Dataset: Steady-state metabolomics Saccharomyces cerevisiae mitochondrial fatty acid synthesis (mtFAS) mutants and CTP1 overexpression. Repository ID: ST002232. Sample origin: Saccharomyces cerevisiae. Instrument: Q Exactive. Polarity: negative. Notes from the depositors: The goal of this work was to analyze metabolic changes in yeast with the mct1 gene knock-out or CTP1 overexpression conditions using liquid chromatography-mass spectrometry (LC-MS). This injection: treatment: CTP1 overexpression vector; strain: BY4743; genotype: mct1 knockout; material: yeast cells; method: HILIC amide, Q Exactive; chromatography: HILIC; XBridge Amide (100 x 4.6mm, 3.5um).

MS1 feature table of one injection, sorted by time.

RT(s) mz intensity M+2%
351 103.018 1.6e6 -
351 133.041 6.2e6 -
351 115.031 5.5e6 -
351 82.041 4.7e6 -
351 91.034 2.6e6 -
351 107.038 2.1e6 -
352 187.099 1.5e6 -
353 213.078 2.0e6 -
354 97.041 2.6e6 -
354 571.289 1.5e6 -
354 133.052 8.1e6 -
354 121.041 5.9e6 -
354 82.030 5.1e6 -
354 174.067 3.9e6 -
354 82.041 3.8e6 -
354 135.057 3.7e6 -
354 81.046 3.3e6 -
354 164.083 2.3e6 -
354 124.016 2.3e6 -
354 147.057 2.2e6 -
354 186.067 1.8e6 -
355 424.247 3.6e6 -
355 178.062 2.3e6 -
355 245.078 2.5e6 -
355 176.083 2.3e6 -
355 396.216 2.2e6 -
355 190.062 2.1e6 -
355 139.052 1.9e6 -
355 151.052 1.8e6 -
355 94.030 1.7e6 -
357 133.052 4.9e6 -
357 82.030 4.1e6 -
357 173.072 3.6e6 -
357 82.041 2.9e6 -
358 136.892 5.0e6 -
358 132.868 2.8e6 -
358 135.895 1.6e6 -
358 417.991 2.7e6 -
359 407.220 5.1e6 -
359 82.041 2.7e6 -
359 101.000 1.6e6 -
360 640.347 2.0e6 -
360 98.025 2.3e6 -
361 90.010 7.9e6 -
361 141.021 1.8e6 -
361 124.016 1.7e6 -
361 117.021 1.7e6 -
362 496.269 9.6e6 -
362 612.316 8.7e6 -
363 122.025 2.4e6 -
363 136.892 7.1e6 -
363 135.895 2.5e6 -
363 417.991 2.5e6 -
363 277.123 1.6e6 -
364 83.025 5.5e6 11
364 109.041 8.2e6 -
364 91.030 6.2e6 -
364 124.052 3.1e6 6
364 92.026 2.7e6 -
364 98.025 2.2e6 -
364 95.025 2.1e6 -
364 107.026 2.1e6 -
364 82.030 1.7e6 -
364 110.036 1.5e6 -
365 277.123 2.0e6 -
365 421.165 1.7e6 -
366 91.030 4.1e6 -
366 130.041 3.3e6 -
366 132.057 3.2e6 22
366 131.037 2.3e6 -
366 145.052 2.1e6 -
366 116.026 1.9e6 -
366 118.041 1.8e6 -
366 157.052 1.7e6 -
366 105.046 1.6e6 -
366 171.068 1.5e6 -
366 83.025 4.7e6 -
366 85.005 3.7e6 -
366 122.025 6.8e6 -
366 136.892 5.7e6 -
366 132.868 4.2e6 -
366 163.909 2.1e6 -
366 421.165 1.5e6 -
367 543.258 2.0e6 -
368 133.051 3.3e6 -
368 122.025 2.1e6 -
368 134.048 3.8e6 -
368 515.227 2.6e6 -
368 132.868 2.7e6 -
369 83.025 3.7e6 -
369 109.041 3.6e6 -
369 91.030 3.1e6 -
369 130.041 2.4e6 -
369 132.057 2.3e6 -
369 120.057 1.6e6 -
369 148.052 1.5e6 -
369 92.026 1.5e6 -
369 124.052 1.5e6 -
370 106.041 5.3e6 -
370 109.041 1.6e6 -
